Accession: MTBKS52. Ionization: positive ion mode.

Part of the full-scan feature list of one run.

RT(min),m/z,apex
13.74,138.986,1.2e1
13.75,142.990,1.8e1
13.75,101.014,1.1e1
13.76,112.521,3.3e1
13.76,580.529,8.1e0
13.77,161.966,8.1e0
13.78,101.073,1.6e1
13.78,113.962,9.2e0
13.78,178.986,6.1e0
13.78,145.957,2.8e1
13.78,417.214,1.4e1
13.78,158.960,1.4e1
13.79,256.905,1.0e1
13.80,110.022,1.9e1
13.80,101.516,1.2e1
13.80,244.888,8.1e0
13.81,473.315,9.1e0
13.81,128.954,8.1e0
13.82,608.586,7.1e0
13.83,140.999,3.9e1
13.83,141.986,3.6e1
13.83,182.961,3.3e1
13.83,101.511,1.7e1
13.83,101.974,7.1e0
13.83,468.405,7.1e0
13.84,245.875,2.1e1
13.84,571.424,8.1e0
13.85,154.963,1.0e1
13.85,618.553,6.0e0
13.86,707.417,7.1e0
13.87,117.964,1.1e1
13.87,582.569,9.1e0
13.87,186.001,8.1e0
13.89,113.963,1.2e1
13.89,606.577,8.1e0
13.90,110.025,1.6e1
13.92,165.992,2.4e1
13.93,243.879,4.6e1
13.93,100.015,2.0e1
13.94,113.021,3.3e1
13.94,114.018,8.1e0
13.95,141.986,4.8e1
13.95,241.880,1.7e1
13.95,124.964,8.1e0
13.96,112.522,4.1e1
13.96,102.133,1.0e1
13.96,158.006,7.7e0
13.97,187.985,6.1e0
13.98,606.563,9.1e0
13.99,144.960,9.1e0
13.99,663.423,6.1e0
14.00,111.524,5.7e1
14.02,110.025,1.7e1
14.02,568.538,7.1e0
14.03,243.878,3.8e1
14.03,156.995,9.6e0
14.03,273.157,7.1e0
14.04,243.884,5.4e1
14.04,245.879,2.0e1
14.04,183.963,1.0e1
14.04,638.587,7.1e0
14.05,100.016,1.7e1
14.05,114.023,1.2e1
14.05,141.986,4.5e1
14.05,137.966,9.8e0
14.06,101.512,1.2e1
14.09,172.980,7.1e0
14.10,145.955,3.2e1
14.10,256.906,1.5e1
14.10,313.886,1.3e1
14.10,622.598,1.2e1
14.10,573.460,7.1e0
14.11,186.982,4.1e1
14.11,142.993,1.8e1
14.11,117.964,1.0e1
14.11,291.876,6.1e0
14.11,158.962,1.6e1
14.11,592.541,9.1e0
14.11,188.970,6.1e0
14.11,273.163,6.1e0
14.12,243.877,4.1e1
14.13,241.877,2.1e1
14.13,531.351,9.1e0
14.13,494.430,8.1e0
14.15,335.138,5.1e1
14.15,492.438,1.1e1
14.16,568.549,1.0e1
14.16,596.586,8.1e0
14.16,590.539,7.2e0
14.16,549.486,6.2e0
14.16,273.163,6.1e0
14.17,110.021,1.6e1
14.17,101.013,1.2e1
14.18,112.523,3.3e1
14.18,637.596,1.2e1
14.19,145.957,2.7e1
14.19,536.484,1.3e1
14.20,186.977,3.4e1
14.21,115.968,2.8e1
14.21,158.957,1.2e1
